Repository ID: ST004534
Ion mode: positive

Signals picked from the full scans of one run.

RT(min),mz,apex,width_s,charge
1.31,667.487,1.2e6,9,-
1.31,672.624,6.0e5,9,1
1.31,666.435,3.4e5,9,-
1.31,678.479,2.6e5,9,1
1.31,655.491,1.7e5,8,-
1.31,653.549,1.2e5,9,-
1.31,683.461,1.2e5,9,-
1.31,650.875,9.6e4,9,-
1.31,665.606,9.0e4,9,-
1.31,651.256,7.6e4,9,-
1.31,659.832,5.7e4,9,-
1.32,682.596,4.0e5,9,1
1.32,694.514,3.8e5,9,1
1.32,658.613,3.5e5,9,-
1.32,678.539,3.4e5,9,1
1.32,676.551,3.0e5,9,-
1.32,663.571,3.0e5,9,-
1.32,665.423,2.9e5,9,-
1.32,674.508,1.9e5,9,1
1.32,673.499,1.8e5,9,-
1.32,663.531,1.1e5,9,-
1.32,676.912,8.6e4,9,-
1.32,660.828,8.4e4,6,-
1.32,658.863,5.7e4,9,-
1.32,672.919,5.5e4,8,-
1.33,669.557,6.1e5,9,-
1.33,677.531,4.0e5,9,-
1.33,654.565,2.1e5,9,1
1.33,683.532,1.6e5,9,-
1.33,652.657,8.2e4,9,-
1.33,678.648,5.8e4,9,-
1.34,667.620,2.0e6,9,1
1.34,698.509,7.2e5,9,-
1.34,690.540,6.9e5,9,-
1.34,668.493,4.0e5,9,-
1.34,657.510,3.3e5,9,1
1.34,662.545,3.3e5,9,-
1.34,682.453,2.9e5,9,-
1.34,652.468,2.8e5,9,-
1.34,684.202,2.2e5,9,-
1.34,664.527,2.0e5,9,-
1.34,669.334,9.8e4,9,-
1.34,680.583,7.8e4,9,-
1.34,686.507,7.7e4,9,-
1.34,656.834,6.2e4,9,-
1.35,693.561,2.2e6,9,1
1.35,675.543,1.8e6,9,-
1.35,665.459,1.2e6,9,-
1.35,681.481,8.0e5,9,-
1.35,656.582,6.7e5,9,-
1.35,655.463,6.1e5,9,-
1.35,684.611,4.0e5,9,-
1.35,652.598,2.2e5,9,1
1.35,699.474,2.0e5,9,-
1.35,669.483,1.9e5,9,-
1.35,658.830,1.7e5,9,-
1.35,683.434,1.5e5,9,1
1.35,657.374,1.2e5,9,-
1.35,651.650,1.1e5,9,-
1.35,669.445,1.1e5,9,-
1.35,679.429,1.1e5,9,-
1.35,664.630,1.1e5,9,-
1.35,654.479,9.0e4,9,-
1.35,685.500,8.5e4,9,-
1.35,691.368,5.5e4,9,-
1.39,733.557,8.5e5,9,-
1.40,730.571,5.8e5,9,-
1.40,703.654,2.9e5,4,-
1.41,711.540,1.6e6,9,-
1.41,700.523,6.6e5,9,-
1.41,730.512,3.3e5,9,-
1.41,732.657,2.6e5,9,-
1.41,705.483,2.1e5,3,-
1.42,728.517,9.0e5,9,-
1.42,743.615,8.1e5,9,-
1.42,740.674,5.9e5,9,-
1.42,744.489,5.1e5,9,-
1.42,748.538,4.9e5,9,-
1.42,713.569,3.0e5,9,-
1.42,714.482,2.3e5,5,-
1.44,725.556,1.5e7,9,-
1.44,747.288,8.6e6,9,1
1.44,706.536,2.6e6,9,-
1.44,733.615,8.2e5,9,-
1.44,742.449,5.4e5,9,-
1.44,712.643,4.8e5,9,-
1.44,707.496,4.6e5,9,-
1.44,708.542,3.5e5,9,-
1.45,721.592,2.1e7,9,-
1.45,736.575,5.7e6,9,-
1.45,734.603,2.0e6,9,-
1.45,715.584,8.2e5,9,1
1.45,742.484,5.5e5,9,-
1.45,707.409,3.0e5,9,-
1.45,700.481,2.0e5,8,-
1.46,706.576,4.2e6,9,-
1.46,714.540,2.3e6,9,-
1.46,742.534,9.0e5,9,-
1.46,729.523,3.5e5,9,-
1.46,717.465,2.8e5,9,-
1.46,709.449,2.4e5,9,-
1.46,724.602,1.9e5,8,-
1.47,719.537,1.0e6,9,-
1.47,710.628,5.4e5,9,-
1.47,708.579,3.9e5,9,-
1.47,717.519,2.6e5,7,-
1.47,724.401,2.3e5,9,-
1.48,722.595,5.4e6,9,-
1.48,726.511,3.2e6,9,-
1.48,749.505,1.9e6,9,-
1.48,713.450,5.9e5,9,-
1.48,711.494,2.1e5,9,-
1.48,708.498,1.8e5,8,-
1.48,723.786,1.6e5,4,-
1.50,746.285,2.8e7,9,-
1.50,744.588,6.9e6,9,-
1.50,748.583,3.4e6,9,1
1.50,749.624,1.5e6,9,-
1.50,745.628,9.4e5,9,-
1.50,709.511,8.7e5,9,-
1.50,738.659,6.3e5,9,-
1.50,723.491,6.3e5,9,-
1.50,738.541,5.1e5,9,-
1.50,701.553,4.9e5,9,-
1.50,743.536,3.8e5,9,-
1.50,729.597,3.3e5,9,-
1.50,705.483,2.9e5,3,-
1.50,732.665,2.2e5,3,-
1.50,749.294,2.2e5,6,-
1.51,734.568,4.9e7,9,1
1.51,703.574,4.8e7,9,1
1.51,720.589,4.7e7,9,-
1.51,746.604,1.3e7,9,-
1.51,742.571,1.3e7,9,1
1.51,719.576,9.1e6,9,-
1.51,726.559,6.5e6,9,1
1.51,707.578,1.8e6,9,-
1.51,737.577,1.2e6,9,1
1.51,715.543,1.1e6,9,-
1.51,702.542,1.0e6,9,-
1.51,743.485,9.6e5,9,-
1.51,718.254,3.0e5,9,-
1.52,731.605,8.3e6,9,-
1.52,740.555,5.2e6,9,1
1.52,745.498,4.1e6,9,1
1.52,721.477,1.5e6,9,1
1.52,701.409,1.5e6,9,-
1.52,701.525,1.3e6,9,-
1.52,723.598,1.1e6,9,-
1.52,727.515,1.0e6,9,-
1.52,733.592,7.1e5,9,-
1.52,729.560,5.9e5,9,-
1.52,741.677,3.3e5,9,-
1.55,768.705,2.2e6,9,-
1.55,798.595,1.8e6,9,-
1.57,788.671,3.4e6,9,-
1.57,785.650,2.3e6,9,-
1.57,792.346,2.2e6,9,-
1.57,786.641,1.0e6,6,-
1.57,780.705,1.0e6,9,-
1.58,764.606,3.2e7,9,1
1.58,769.631,1.2e6,9,-
1.59,799.677,3.4e6,9,-
1.59,796.522,2.5e6,9,1
1.59,760.300,1.7e6,9,-
1.59,797.623,1.6e6,9,-
1.60,782.566,9.1e6,9,-
1.60,787.667,5.4e6,9,-
1.60,772.579,2.2e6,9,-
1.60,777.326,2.1e6,9,-
1.60,789.676,1.4e6,9,-
1.60,768.484,1.4e6,9,-
1.60,783.642,9.4e5,9,-
1.60,765.570,7.8e5,9,-
1.61,756.551,2.0e7,9,1
1.61,790.689,3.2e6,9,-
1.61,799.545,2.0e6,9,-
1.61,753.544,7.4e5,8,-
1.61,785.469,5.5e5,6,-
1.63,759.636,4.2e6,9,-
1.63,792.705,2.5e6,9,-
1.63,766.690,2.3e6,9,-
1.63,750.509,1.9e6,9,-
1.63,792.636,1.8e6,9,-
1.63,798.539,9.8e5,9,-
1.64,784.582,7.9e7,9,1
1.64,796.298,4.9e7,9,1
1.64,788.610,2.4e7,9,-
1.64,771.606,2.4e6,9,1
1.64,754.590,1.5e6,9,-
1.64,794.599,9.7e5,8,-
1.64,774.596,9.5e5,9,-
1.64,781.711,7.2e5,6,-
1.65,760.583,2.1e7,9,1
1.65,783.570,4.0e6,9,-
1.65,766.567,3.4e6,9,1
1.65,796.652,1.9e6,9,-
1.65,772.300,1.5e6,9,-
1.65,791.480,1.1e6,9,1
1.65,764.676,9.2e5,9,-
